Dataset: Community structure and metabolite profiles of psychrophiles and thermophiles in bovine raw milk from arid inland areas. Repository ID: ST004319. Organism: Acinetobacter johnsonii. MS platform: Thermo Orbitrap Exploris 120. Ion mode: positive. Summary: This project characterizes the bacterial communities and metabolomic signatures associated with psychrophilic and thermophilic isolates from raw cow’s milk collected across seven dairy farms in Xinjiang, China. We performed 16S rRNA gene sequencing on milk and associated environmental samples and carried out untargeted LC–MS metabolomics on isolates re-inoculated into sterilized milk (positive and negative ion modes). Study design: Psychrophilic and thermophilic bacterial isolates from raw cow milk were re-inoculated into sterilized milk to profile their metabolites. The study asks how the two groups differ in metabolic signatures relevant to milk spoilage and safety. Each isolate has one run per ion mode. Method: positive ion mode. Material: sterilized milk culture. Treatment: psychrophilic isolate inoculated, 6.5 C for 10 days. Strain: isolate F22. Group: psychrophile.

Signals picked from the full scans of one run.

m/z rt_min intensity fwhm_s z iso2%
357.2799 5.55 8.4e4 3 - -
429.3739 5.55 3.8e4 4 - -
390.3590 5.55 1.2e5 3 1 -
847.5002 5.55 1.2e5 13 - -
407.3332 5.55 6.0e4 16 - -
208.1338 5.55 4.2e4 17 - -
136.0621 5.56 3.6e4 12 - -
359.2417 5.56 6.9e4 6 - -
155.9752 5.56 4.3e4 16 - -
152.0711 5.56 4.2e4 4 - -
323.4934 5.57 1.3e5 16 - -
262.2537 5.57 1.1e5 3 - -
197.1654 5.57 4.7e4 2 - -
137.1077 5.57 3.6e4 12 - -
429.1882 5.57 5.3e4 2 - -
240.1966 5.57 4.3e4 2 - -
403.2944 5.58 1.6e5 2 1 -
316.2884 5.58 1.3e5 3 - -
483.1962 5.58 9.0e4 2 - -
313.2367 5.58 9.0e4 3 - -
293.2330 5.58 6.4e4 3 - -
381.3125 5.58 5.8e4 3 - -
249.1480 5.58 3.6e4 15 - -
319.0586 5.58 8.2e4 3 - -
416.1567 5.58 7.3e4 3 - -
315.2157 5.58 7.2e4 3 - -
102.0552 5.58 4.9e4 18 - -
932.5643 5.58 3.5e4 9 - -
357.2625 5.59 2.5e5 3 1 -
297.0768 5.59 1.7e5 2 - -
316.3533 5.59 8.8e4 4 - -
380.3395 5.59 6.0e4 6 - -
315.1236 5.59 4.6e4 3 - -
376.2043 5.59 4.0e4 3 - -
129.1026 5.59 4.0e4 3 - -
335.2805 5.59 2.3e5 2 1 -
214.2536 5.59 1.2e5 3 - -
429.2238 5.59 7.3e4 5 2 -
308.2960 5.59 6.6e4 6 - -
316.3603 5.59 6.5e4 4 - -
344.3169 5.59 5.4e4 9 - -
238.1080 5.59 5.1e4 3 - -
145.9859 5.59 4.1e4 12 - -
857.4397 5.59 3.7e4 5 - -
461.2145 5.60 2.2e5 3 1 -
275.1861 5.60 1.2e5 3 - -
423.3330 5.60 1.1e5 3 - -
112.5200 5.60 8.0e4 9 - -
384.1306 5.60 6.3e4 3 - -
353.1732 5.60 5.2e4 3 - -
146.0817 5.60 4.3e4 2 - -
601.5181 5.60 4.2e4 8 - -
667.1779 5.60 4.1e4 4 - -
374.3640 5.60 3.6e4 2 - -
297.1684 5.60 3.0e5 3 1 -
100.5130 5.60 6.5e4 9 - -
288.2546 5.60 4.4e4 3 - -
454.1124 5.60 4.3e4 3 - -
156.1207 5.60 3.7e4 14 - -
687.4978 5.60 3.6e4 14 - -
440.3597 5.61 3.1e5 3 1 -
401.2883 5.61 2.6e5 3 1 -
379.3066 5.61 2.5e5 3 1 -
445.3151 5.61 2.3e5 3 1 -
396.3336 5.61 1.8e5 3 1 -
300.2906 5.61 1.7e5 3 - -
483.9774 5.61 7.3e4 2 - -
481.9796 5.61 5.7e4 2 - -
399.3482 5.61 5.4e4 8 - -
467.3591 5.61 5.4e4 4 - -
141.0914 5.61 4.1e4 4 - -
485.9745 5.61 4.0e4 1 - -
309.2066 5.61 3.7e4 2 - -
484.3858 5.61 2.9e5 4 1 -
505.9592 5.61 7.4e4 2 - -
126.0553 5.61 6.5e4 31 - -
503.9618 5.61 5.1e4 2 - -
327.0872 5.61 4.6e4 3 - -
305.1739 5.61 4.2e4 4 - -
507.9564 5.61 3.7e4 2 - -
425.2160 5.62 5.4e4 16 - -
102.1280 5.62 4.3e4 11 - -
349.0695 5.62 4.3e4 2 - -
265.1057 5.62 1.4e5 2 - -
489.3414 5.62 1.0e5 5 1 -
280.1894 5.62 7.5e4 1 - -
264.1944 5.63 1.7e5 3 - -
313.1085 5.63 1.4e5 2 1 -
708.5133 5.63 7.0e4 3 - -
258.2073 5.63 5.3e4 3 - -
740.5240 5.63 3.7e4 12 - -
171.1385 5.63 3.6e4 3 - -
495.1278 5.63 1.8e5 2 1 -
330.3013 5.63 1.1e5 4 - -
249.2069 5.63 9.4e4 3 - -
335.0905 5.63 9.2e4 2 - -
533.3677 5.63 4.2e4 3 - -
242.2124 5.64 2.2e5 4 - -
528.4119 5.64 1.8e5 6 1 -
267.1965 5.64 1.2e5 8 - -
344.2809 5.64 6.7e4 1 - -
343.2873 5.64 5.6e4 2 - -
665.4616 5.64 4.2e4 4 - -
317.2891 5.64 4.1e4 3 - -
271.1891 5.64 2.9e5 3 - -
343.2107 5.64 1.5e5 4 - -
277.1804 5.64 1.0e5 4 - -
516.8551 5.64 9.7e4 4 2 -
360.3295 5.64 8.4e4 7 - -
165.9915 5.64 6.9e4 32 - -
162.9679 5.64 6.1e4 25 - -
180.0661 5.64 3.8e4 3 - -
572.4388 5.65 1.1e5 5 - -
323.7443 5.65 9.6e4 2 - -
315.4320 5.65 7.5e4 4 - -
123.0920 5.65 6.2e4 8 - -
227.9835 5.65 6.1e4 6 - -
394.2881 5.65 5.9e4 3 - -
255.2330 5.65 5.5e4 9 - -
321.2281 5.65 5.5e4 4 - -
100.0760 5.65 4.8e4 3 - -
231.1247 5.65 4.5e4 19 - -
116.9622 5.65 1.4e5 37 - -
262.2538 5.65 1.1e5 3 - -
156.9911 5.65 9.4e4 17 - -
394.1362 5.65 6.9e4 4 - -
434.3065 5.65 4.8e4 5 - -
229.1806 5.65 4.6e4 3 - -
184.9860 5.66 2.6e5 46 - -
724.5929 5.66 2.1e5 3 - -
286.2748 5.66 1.1e5 3 - -
847.9026 5.66 8.2e4 2 - -
363.1971 5.66 7.1e4 4 - -
230.1405 5.66 5.9e4 9 - -
814.6396 5.66 5.6e4 2 - -
201.9730 5.66 5.1e4 3 - -
119.0899 5.66 4.1e4 7 - -
276.2690 5.66 3.8e4 3 - -
185.9840 5.66 2.8e5 36 - -
228.2691 5.66 1.5e5 2 - -
393.9534 5.66 9.4e4 4 - -
282.2800 5.66 7.9e4 4 - -
307.1896 5.66 7.2e4 7 - -
487.2984 5.66 4.8e4 4 - -
104.0709 5.66 4.7e4 11 - -
180.9903 5.66 4.2e4 4 - -
589.5204 5.66 4.2e4 11 - -
360.2808 5.67 1.2e5 6 3 -
207.0182 5.67 9.7e4 27 - -
114.0168 5.67 7.1e4 8 - -
209.0136 5.67 6.1e4 10 - -
143.9595 5.67 5.8e4 4 - -
119.0857 5.67 3.7e4 3 - -
100.5102 5.67 3.6e5 47 - -
432.2395 5.67 9.3e4 2 - -
132.5315 5.67 7.5e4 8 - -
112.5199 5.67 7.2e4 4 - -
266.1547 5.67 6.3e4 2 - -
100.5129 5.67 6.2e4 4 - -
184.0021 5.67 5.0e4 24 - -
409.3838 5.67 4.9e4 6 - -
102.0916 5.68 5.0e4 2 - -
749.5364 5.68 4.1e4 2 - -
460.2711 5.68 2.6e5 2 1 -
276.1945 5.68 1.1e5 2 - -
254.2126 5.68 1.0e5 3 - -
453.1693 5.68 8.1e4 2 - -
108.0231 5.68 7.8e4 15 - -
110.0087 5.68 7.6e4 5 - -
925.5383 5.68 6.4e4 13 - -
679.2841 5.69 6.5e4 3 - -
275.1631 5.69 4.7e4 2 - -
667.1776 5.69 3.6e4 2 - -
330.2503 5.69 1.1e5 6 - -
201.1968 5.69 6.4e4 2 - -
341.1972 5.69 6.2e4 2 - -
114.0553 5.69 4.1e4 7 - -
681.4852 5.69 4.1e4 2 - -
130.1594 5.70 2.0e5 28 - -
240.1392 5.70 7.5e4 3 - -
298.3115 5.70 4.9e4 3 - -
184.1701 5.70 4.2e4 8 - -
134.9728 5.70 3.6e4 3 - -
357.2182 5.70 2.8e5 2 1 -
752.5094 5.70 9.0e4 2 - -
177.1279 5.70 8.6e4 5 - -
336.2615 5.70 7.6e4 3 - -
298.2748 5.70 6.6e4 6 - -
135.0809 5.70 5.5e4 3 - -
319.2268 5.70 4.8e4 3 - -
300.3267 5.71 1.2e5 2 - -
393.6199 5.71 7.1e4 6 - -
306.2804 5.71 6.7e4 2 - -
378.9435 5.71 6.6e4 7 3 -
112.5198 5.71 6.2e4 2 - -
119.5282 5.71 4.9e4 3 - -
110.0603 5.71 4.0e4 3 - -
978.7710 5.71 1.2e5 3 1 -
376.3429 5.71 1.1e5 2 - -
639.6231 5.71 7.7e4 1 - -
352.1246 5.71 7.2e4 4 - -
253.1805 5.71 6.9e4 7 - -
171.9935 5.71 6.3e4 22 - -
255.1600 5.71 5.7e4 2 - -
207.1383 5.71 5.7e4 7 - -
204.9673 5.71 5.5e4 2 - -
156.1207 5.71 4.4e4 3 - -
157.9889 5.71 3.8e5 39 - -
384.3118 5.71 3.2e5 3 2 -
434.3206 5.71 3.0e5 3 2 -
139.9883 5.71 2.2e5 36 - -
316.3601 5.71 1.7e5 2 - -
186.9815 5.71 1.1e5 31 - -
330.9297 5.71 1.1e5 4 - -
343.3332 5.71 1.0e5 3 - -
771.5175 5.71 6.1e4 3 - -
376.0386 5.71 5.6e4 1 - -
293.2120 5.71 5.5e4 11 - -
746.5694 5.71 4.9e4 9 - -
195.1386 5.71 4.6e4 6 - -
213.1490 5.71 4.4e4 3 - -
374.3425 5.71 4.3e4 3 - -
378.0366 5.71 4.2e4 1 - -
179.1071 5.71 3.9e4 2 - -
412.3069 5.72 4.0e5 3 2 -
382.3300 5.72 3.2e5 2 1 -
767.6164 5.72 8.2e4 3 - -
365.1737 5.72 7.0e4 5 - -
456.3334 5.72 4.8e4 2 - -
275.1629 5.72 4.5e4 4 - -
742.5391 5.72 4.2e4 11 - -
116.1072 5.72 4.1e4 3 - -
187.1269 5.72 3.8e4 3 - -
286.3113 5.72 1.9e5 3 1 -
137.1077 5.72 3.7e4 7 - -
759.5699 5.73 1.2e5 4 - -
144.9573 5.73 1.0e5 25 - -
350.0466 5.73 7.3e4 2 - -
395.1838 5.73 4.5e4 3 - -
191.1072 5.73 3.8e4 4 - -
242.2850 5.73 1.5e5 5 - -
235.1699 5.73 5.3e4 19 - -
165.9834 5.73 5.0e4 7 - -
963.5989 5.73 4.6e4 8 - -
180.0660 5.73 3.7e4 4 - -
177.0551 5.74 1.4e5 3 - -
317.1368 5.74 1.2e5 4 - -
100.5130 5.74 7.3e4 8 - -
208.0160 5.74 6.9e4 25 - -
223.0970 5.74 6.7e4 5 - -
352.0437 5.74 5.8e4 2 - -
346.6082 5.74 5.5e4 5 - -
129.0662 5.74 4.7e4 14 - -
152.0710 5.74 3.7e4 2 - -
136.0622 5.74 3.7e4 7 - -
354.7471 5.74 3.5e4 2 - -
178.1230 5.74 3.5e4 1 - -
363.1970 5.74 6.5e4 4 - -
166.0867 5.74 4.1e4 3 - -
277.1436 5.74 4.0e4 2 - -
175.9550 5.74 3.9e4 4 - -
934.7432 5.74 3.8e4 2 - -
847.5003 5.75 1.0e5 3 - -
252.9979 5.75 8.1e4 3 - -
112.5198 5.75 7.7e4 2 - -
113.0600 5.75 5.6e4 3 - -
423.2369 5.75 4.3e4 4 - -
295.1739 5.75 4.2e4 2 - -
251.0008 5.75 1.1e5 4 - -
302.3064 5.75 1.0e5 4 - -
307.1893 5.75 6.2e4 5 - -
679.5633 5.75 4.3e4 2 - -
331.0032 5.76 1.9e5 3 - -
311.1863 5.76 1.9e5 3 1 -
344.3170 5.76 1.7e5 5 1 -
341.2888 5.76 7.0e4 3 - -
361.2363 5.76 5.5e4 8 - -
334.2365 5.76 3.7e4 2 - -
835.6685 5.76 3.7e4 4 - -
330.3013 5.76 1.9e5 3 1 -
518.4054 5.76 1.3e5 5 - -
174.9926 5.76 4.3e4 2 - -
411.3638 5.76 3.8e4 2 - -
425.1975 5.76 3.5e4 2 - -
452.1542 5.77 3.7e5 3 1 -
447.1987 5.77 2.9e5 3 1 -
406.3304 5.77 2.6e5 12 1 -
256.3007 5.77 1.9e5 3 1 -
771.5160 5.77 4.8e4 6 - -
475.2302 5.77 2.0e5 2 1 -
398.3091 5.77 5.3e4 2 - -
355.2470 5.77 4.4e4 5 - -
398.1458 5.77 3.6e4 2 - -
337.2174 5.77 3.5e4 1 - -
517.9040 5.78 1.8e5 6 - -
219.1387 5.78 1.6e5 3 - -
371.3291 5.78 7.9e4 3 - -
238.1571 5.78 4.3e4 2 - -
140.9861 5.78 5.0e4 21 - -
338.2678 5.79 2.2e5 3 1 -
296.2957 5.79 9.0e4 3 - -
526.3969 5.79 6.1e4 6 - -
316.2857 5.79 1.5e5 4 - -
298.2750 5.79 1.2e5 3 - -
167.1072 5.79 8.1e4 4 - -
443.2993 5.79 4.0e4 3 - -
518.9075 5.80 5.1e4 8 - -
418.3909 5.80 5.0e4 2 - -
219.1750 5.80 4.6e4 2 - -
758.2235 5.80 4.4e4 7 - -
255.2327 5.80 4.4e4 5 - -
383.3685 5.80 4.2e4 2 - -
383.3321 5.80 4.0e4 3 - -
410.3252 5.80 4.0e4 2 - -
143.9595 5.80 3.6e4 4 - -
286.3114 5.80 3.7e5 3 1 -
374.3642 5.80 2.8e5 3 1 -
414.2166 5.80 1.6e5 2 - -
407.3032 5.80 1.2e5 3 - -
482.3706 5.80 6.8e4 5 - -
438.3441 5.80 6.3e4 3 - -
539.1656 5.80 4.7e4 4 - -
495.3016 5.80 4.5e4 7 - -
504.3250 5.80 4.3e4 3 - -
559.5190 5.80 3.6e4 3 - -
751.5134 5.81 2.2e5 2 1 -
796.5724 5.81 2.1e5 2 1 -
181.0865 5.81 1.9e5 2 - -
387.1944 5.81 1.9e5 2 1 -
558.2310 5.81 1.6e5 3 - -
409.1763 5.81 1.2e5 2 - -
112.5199 5.81 8.3e4 4 - -
449.3499 5.81 8.0e4 3 - -
305.2102 5.81 6.0e4 4 - -
466.2311 5.81 5.9e4 2 - -
300.2541 5.81 4.4e4 3 - -
343.7885 5.81 4.2e4 6 - -
730.5397 5.81 4.0e4 6 - -
444.2236 5.81 3.9e4 5 - -
346.2740 5.81 1.8e5 7 - -
586.2625 5.81 1.2e5 3 - -
236.1069 5.81 1.1e5 3 - -
279.2852 5.81 9.3e4 7 - -
255.1963 5.81 8.7e4 3 - -
324.1298 5.81 6.7e4 2 - -
237.6062 5.81 6.6e4 2 - -
437.3130 5.81 6.3e4 2 - -
269.2120 5.81 6.3e4 13 - -
908.5398 5.81 5.9e4 7 - -
541.2043 5.81 5.5e4 2 - -
463.3293 5.81 5.2e4 1 - -
700.4976 5.81 5.0e4 8 - -
332.0965 5.81 4.6e4 8 - -
572.4382 5.81 4.6e4 4 - -
330.9298 5.81 3.8e4 2 - -
358.3327 5.82 3.0e5 3 1 -
322.1327 5.82 1.9e5 2 - -
277.1785 5.82 1.3e5 3 - -
476.3248 5.82 1.1e5 3 - -
528.4119 5.82 5.2e4 3 - -
536.6150 5.82 4.9e4 1 - -
741.4464 5.82 4.6e4 4 - -
445.2239 5.82 3.9e4 6 - -
453.1897 5.82 3.8e4 3 - -
225.1324 5.82 7.2e4 17 - -
237.1857 5.82 7.0e4 5 - -
847.5004 5.82 6.5e4 8 - -
559.2347 5.82 5.1e4 2 - -
484.3858 5.82 4.3e4 2 - -
812.6163 5.82 4.0e4 5 - -
223.1701 5.82 3.8e4 3 - -
686.4412 5.83 1.8e5 7 1 -
369.1532 5.83 9.1e4 2 - -
150.0271 5.83 4.9e4 5 - -
291.1955 5.83 4.1e4 4 - -
273.0975 5.83 3.9e4 1 - -
302.1219 5.83 2.6e5 3 1 -
312.3272 5.83 2.2e5 28 - -
347.1713 5.83 1.4e5 2 - -
259.1543 5.83 6.6e4 3 - -
412.3280 5.83 5.0e4 2 - -
440.3593 5.83 3.9e4 3 - -
707.3944 5.83 3.6e4 3 - -
329.1600 5.84 4.6e4 2 - -
283.1911 5.84 4.2e4 1 - -
243.0845 5.84 3.7e4 3 - -
279.7869 5.84 4.5e4 3 - -
209.1542 5.85 1.6e5 3 - -
261.1818 5.85 4.9e4 2 - -
539.1656 5.85 4.6e4 3 - -
557.5633 5.85 3.9e4 5 - -
214.1807 5.85 3.7e4 4 - -
135.0801 5.85 1.1e5 1 - -
457.4011 5.85 5.6e4 1 - -
812.4480 5.85 5.0e4 1 - -
824.6559 5.85 4.9e4 5 - -
398.3272 5.86 9.5e4 2 - -
474.2674 5.86 7.1e4 4 - -
104.1073 5.86 4.3e4 14 - -
532.2928 5.86 3.9e4 3 - -
